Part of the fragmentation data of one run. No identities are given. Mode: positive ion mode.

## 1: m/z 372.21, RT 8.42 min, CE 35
371.87	999
209.87	7

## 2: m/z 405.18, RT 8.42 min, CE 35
404.79	999
386.73	329
224.61	305
226.60	156
386.05	156
206.70	101
387.68	97
242.60	64
359.72	55
208.75	46

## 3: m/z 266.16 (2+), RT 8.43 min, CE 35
265.93	999
266.88	12

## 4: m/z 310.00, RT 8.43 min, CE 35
309.64	999
267.77	5
291.71	4
292.68	4
264.76	1
300.83	1
232.94	1
169.86	1
281.84	1
171.89	1

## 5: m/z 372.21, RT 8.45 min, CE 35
371.85	999
209.84	12

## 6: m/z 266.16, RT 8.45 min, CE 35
265.95	999

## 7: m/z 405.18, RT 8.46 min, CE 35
404.94	999
386.76	284
224.54	155
206.85	69
385.97	49
387.84	47
242.54	42
341.86	40
226.59	34
352.70	32

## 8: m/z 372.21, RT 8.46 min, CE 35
210.90	999
354.70	693
209.88	542
309.88	263
327.80	238
336.94	216
352.73	206
355.51	182
326.75	176
312.63	107

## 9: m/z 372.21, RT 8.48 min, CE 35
371.87	999
209.85	20

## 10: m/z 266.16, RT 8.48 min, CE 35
265.93	999

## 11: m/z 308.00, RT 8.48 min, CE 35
307.68	999
289.69	7
290.77	5

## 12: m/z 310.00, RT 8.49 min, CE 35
309.71	999

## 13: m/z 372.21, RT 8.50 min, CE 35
371.92	999
209.79	29

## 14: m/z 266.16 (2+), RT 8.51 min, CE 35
265.90	999
266.95	6

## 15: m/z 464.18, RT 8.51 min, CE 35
284.56	999
324.67	939
324.03	179
428.64	144
445.88	116
463.82	89
162.60	86
288.74	73
446.52	71

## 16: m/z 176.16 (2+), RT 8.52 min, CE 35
175.85	999
176.81	11

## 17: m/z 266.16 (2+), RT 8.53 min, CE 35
265.93	999
266.95	7

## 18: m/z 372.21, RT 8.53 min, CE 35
371.88	999
209.79	55
354.82	5

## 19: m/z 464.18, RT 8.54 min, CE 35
324.54	999
284.55	865
446.30	151
428.54	88
162.62	87
288.57	59

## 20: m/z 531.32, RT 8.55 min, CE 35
530.95	999
292.90	48
293.84	35
513.03	15
514.06	10
283.97	9
484.57	5

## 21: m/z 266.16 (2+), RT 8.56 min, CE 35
265.94	999
266.98	9

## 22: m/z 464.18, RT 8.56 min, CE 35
324.54	999
284.57	924
446.27	143
162.71	87
428.65	63
288.70	51

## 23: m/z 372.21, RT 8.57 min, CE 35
371.86	999
209.77	82
354.78	10

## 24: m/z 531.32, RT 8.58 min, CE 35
531.03	999
292.89	64
293.94	34
283.83	19
512.97	18
514.08	16
484.80	7

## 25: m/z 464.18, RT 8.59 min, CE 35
324.63	999
284.61	993
446.23	153
323.96	120
162.55	94
428.58	79
288.70	66
144.60	53

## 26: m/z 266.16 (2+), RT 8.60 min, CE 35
265.91	999
266.95	10

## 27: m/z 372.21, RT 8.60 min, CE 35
371.84	999
209.82	101
354.80	9
353.85	7

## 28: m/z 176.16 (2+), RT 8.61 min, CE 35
175.77	999
176.40	110

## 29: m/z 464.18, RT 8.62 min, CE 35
324.58	999
284.59	860
446.22	128
162.62	85
288.70	58
463.80	50
428.73	49

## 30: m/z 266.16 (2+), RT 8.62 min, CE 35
265.94	999
266.92	7

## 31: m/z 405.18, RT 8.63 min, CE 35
404.89	999
294.85	144
386.90	139
341.79	48
224.58	47
358.96	42
387.95	40
347.04	35
384.53	25
323.97	23

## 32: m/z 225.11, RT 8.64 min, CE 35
206.76	999
166.84	55

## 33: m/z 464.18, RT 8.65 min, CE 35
324.57	999
284.62	906
446.18	134
162.81	77
288.54	67

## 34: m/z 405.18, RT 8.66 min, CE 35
404.90	999
386.71	221
294.82	121
387.69	69
301.58	36
344.97	34
396.56	34
359.77	30
368.65	29
369.45	27

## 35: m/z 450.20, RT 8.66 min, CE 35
270.52	999
324.56	600
432.30	241
252.68	211
449.85	199
224.65	93
206.77	82
234.71	57
251.96	44

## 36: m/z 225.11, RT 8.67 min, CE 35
224.71	999
206.83	21
150.92	2
196.84	1

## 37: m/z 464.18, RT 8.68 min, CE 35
324.56	999
284.60	891
446.38	122
162.67	91
428.44	46
445.38	42

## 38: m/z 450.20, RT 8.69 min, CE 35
270.44	999
324.62	627
252.71	215
432.45	156
224.70	88
431.70	74
206.88	61
234.70	45

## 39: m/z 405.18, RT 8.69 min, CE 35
404.89	999
294.64	186
386.59	154
387.67	62
258.16	44
224.72	36
358.58	29
341.55	27
359.61	25
323.89	19

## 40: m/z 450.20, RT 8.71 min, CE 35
270.68	999
324.55	718
432.28	326
252.60	286
270.06	248
224.71	94
206.73	72
234.71	61
216.78	48
251.93	40

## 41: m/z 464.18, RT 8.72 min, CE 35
324.59	999
284.56	987
446.39	127
162.63	114
323.95	104
288.71	78
428.51	70
445.46	46
144.72	46

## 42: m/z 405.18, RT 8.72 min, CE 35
404.89	999
294.66	317
386.89	197
386.15	110
224.67	91
273.74	51
341.56	42
359.62	33
206.90	32
240.06	30

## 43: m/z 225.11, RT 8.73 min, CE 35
206.69	999

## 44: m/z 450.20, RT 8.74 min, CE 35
270.72	999
324.66	829
270.11	394
252.55	351
432.15	321
234.69	81
224.76	76
206.83	67
216.76	42

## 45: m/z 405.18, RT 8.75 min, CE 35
404.93	999
294.70	263
386.63	216
224.67	81
387.66	59
398.99	53
359.44	46
385.72	36
258.27	35
367.51	28

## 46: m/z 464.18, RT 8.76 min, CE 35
284.58	999
324.72	963
324.07	175
445.78	110
446.61	101
428.48	93
162.73	83
288.59	63

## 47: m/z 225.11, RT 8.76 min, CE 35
224.74	999
206.86	24

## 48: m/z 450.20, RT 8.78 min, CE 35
270.67	999
324.58	769
252.51	339
270.06	286
432.60	180
431.93	97
224.67	78
234.70	63
216.80	60
206.76	51

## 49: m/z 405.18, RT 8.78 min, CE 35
404.83	999
294.80	366
386.45	262
387.82	112
359.68	102
224.48	77
341.15	74
206.76	55
294.03	46
398.94	45

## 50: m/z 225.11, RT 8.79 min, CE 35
224.72	999
206.76	25
178.82	1

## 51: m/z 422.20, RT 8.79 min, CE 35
404.53	999
403.72	282
421.83	273
386.65	218
242.78	110
294.82	75
385.89	70
224.67	62

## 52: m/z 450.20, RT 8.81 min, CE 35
270.52	999
324.61	581
252.51	244
432.29	205
449.88	98
234.68	58
224.78	50
206.79	41

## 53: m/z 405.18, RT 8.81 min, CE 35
404.78	999
386.61	436
294.65	327
387.60	117
224.71	110
258.53	81
341.81	66
273.75	61
359.84	52
224.02	50

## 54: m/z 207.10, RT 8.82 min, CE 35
206.90	999

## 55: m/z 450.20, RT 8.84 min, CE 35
270.57	999
324.58	687
252.71	272
432.28	239
269.93	149
224.69	48
234.86	47
251.87	46
216.72	42

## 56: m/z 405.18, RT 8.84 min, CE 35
404.89	999
294.65	300
386.88	229
386.19	156
224.67	88
258.59	66
388.06	62
220.80	33
359.62	32
358.77	30

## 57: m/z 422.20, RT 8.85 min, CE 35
404.53	999
403.83	433
421.90	345
294.62	173
386.54	157
242.76	126
385.67	62
224.78	48

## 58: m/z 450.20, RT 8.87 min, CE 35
270.57	999
324.66	653
252.70	219
432.38	207
269.84	123
252.04	64
234.71	55
224.77	55
216.74	43

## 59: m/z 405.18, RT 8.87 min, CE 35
404.89	999
386.68	422
294.69	201
224.69	113
273.74	61
396.52	57
341.86	53
387.77	40
243.93	38
368.95	33

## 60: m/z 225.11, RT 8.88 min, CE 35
224.73	999
206.72	26

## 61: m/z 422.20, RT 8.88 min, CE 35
404.42	999
294.65	216
403.53	171
242.65	149
386.57	142
385.85	85
224.69	50

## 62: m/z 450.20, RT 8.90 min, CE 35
270.66	999
324.52	677
252.48	299
432.19	245
269.99	188
234.70	60
216.69	47
206.80	41

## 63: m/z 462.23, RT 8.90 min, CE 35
444.38	999
426.55	380
443.57	167
461.90	106
264.84	99
425.57	89

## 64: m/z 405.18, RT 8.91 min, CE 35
404.87	999
386.78	206
294.53	160
359.59	91
387.84	72
224.88	37
341.66	37
273.82	35
385.57	34
238.74	32

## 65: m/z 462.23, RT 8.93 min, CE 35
444.38	999
426.40	442
443.63	150
264.77	103
461.89	67
442.95	62

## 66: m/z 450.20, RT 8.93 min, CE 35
270.56	999
324.60	566
432.42	200
252.73	181
234.62	53
251.99	49
216.71	49
224.60	44

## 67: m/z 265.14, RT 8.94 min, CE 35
246.76	999

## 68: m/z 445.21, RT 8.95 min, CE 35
313.76	999
426.40	533
444.82	506
151.63	386
264.76	168
427.53	80
409.63	75

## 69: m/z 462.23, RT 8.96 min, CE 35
444.35	999
426.52	404
443.70	132
264.84	103
425.81	88
443.09	76
461.87	52

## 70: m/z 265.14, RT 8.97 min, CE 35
264.75	999
246.85	42

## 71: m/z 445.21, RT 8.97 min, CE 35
313.76	999
426.34	647
444.83	511
151.57	417
264.82	191
427.69	88
409.80	67

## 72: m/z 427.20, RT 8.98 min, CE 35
264.71	999
426.86	201
314.70	60
408.70	46

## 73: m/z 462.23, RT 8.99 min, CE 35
444.39	999
426.48	516
443.66	268
264.68	120
461.84	59
442.76	42

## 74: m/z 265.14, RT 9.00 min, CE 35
246.85	999

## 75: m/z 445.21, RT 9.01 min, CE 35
313.71	999
426.45	718
151.70	313
264.78	261
409.71	62
398.55	57
427.93	42
408.93	40

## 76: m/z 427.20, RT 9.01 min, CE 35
264.75	999
426.80	165
314.72	69

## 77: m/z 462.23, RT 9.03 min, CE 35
444.33	999
426.57	347
443.37	123
264.80	99
425.92	86

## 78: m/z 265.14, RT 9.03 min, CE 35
264.75	999
246.74	42

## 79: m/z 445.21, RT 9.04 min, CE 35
313.77	999
444.87	430
151.67	290
426.67	262
426.06	214
264.72	105
409.55	58

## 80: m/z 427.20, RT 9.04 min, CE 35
264.74	999
426.83	172
314.67	76
408.94	55

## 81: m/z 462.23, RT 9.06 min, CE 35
444.27	999
426.41	365
264.71	83
425.68	45

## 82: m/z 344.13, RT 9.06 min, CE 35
343.76	999
164.75	99
308.65	37
179.75	23
146.74	20
181.74	16
326.68	15
326.01	9

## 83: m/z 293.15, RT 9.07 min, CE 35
292.82	999

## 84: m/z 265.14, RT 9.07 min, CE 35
264.78	999
246.82	36

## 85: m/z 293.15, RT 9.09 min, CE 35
292.82	999

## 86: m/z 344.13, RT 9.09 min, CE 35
343.78	999
164.74	84
308.63	43
179.78	22
181.73	16
146.73	14
326.67	14
325.94	6

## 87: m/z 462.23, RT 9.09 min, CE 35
444.49	999
426.54	451
443.76	350
264.81	95
425.55	87
442.85	53

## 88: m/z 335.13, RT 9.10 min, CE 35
334.78	999
158.82	27
316.84	25
214.68	21
200.73	14
298.79	9
232.82	7

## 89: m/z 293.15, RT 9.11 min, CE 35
292.80	999

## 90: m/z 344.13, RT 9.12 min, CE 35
164.69	999
308.57	351
146.71	230
181.74	215
179.78	202
326.77	107

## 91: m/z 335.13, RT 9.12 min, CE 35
334.78	999
158.82	31
316.79	26
214.78	23
200.83	15
298.77	11
242.75	7
232.77	6

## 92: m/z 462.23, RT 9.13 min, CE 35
444.57	999
443.84	737
426.56	433
425.80	177
264.84	86
416.58	41

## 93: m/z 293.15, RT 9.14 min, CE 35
292.81	999

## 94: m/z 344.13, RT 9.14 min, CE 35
343.75	999
164.65	90
308.64	35
179.73	21
181.71	20
146.80	19
326.69	11

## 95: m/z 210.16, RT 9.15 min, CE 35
209.78	999

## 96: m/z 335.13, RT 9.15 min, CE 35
334.79	999
158.77	30
316.84	25
214.72	25
200.75	17
298.85	13
232.89	7

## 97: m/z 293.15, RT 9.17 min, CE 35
292.74	999

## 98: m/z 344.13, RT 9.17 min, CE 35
164.66	999
308.77	363
179.77	226
181.69	185
146.76	163
326.66	146
308.10	72
325.75	67

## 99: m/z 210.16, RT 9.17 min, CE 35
209.82	999

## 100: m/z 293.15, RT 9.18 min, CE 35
276.80	999
275.67	965
248.83	692
246.85	245
285.04	238
247.77	236
130.00	218
233.76	166
122.57	130
269.76	124

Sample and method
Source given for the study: Solanum lycopersicum
Acquired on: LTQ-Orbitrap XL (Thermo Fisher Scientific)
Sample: ecotype: Micro-Tom; cultivar: Micro-Tom; organism: Solanum lycopersicum
Project: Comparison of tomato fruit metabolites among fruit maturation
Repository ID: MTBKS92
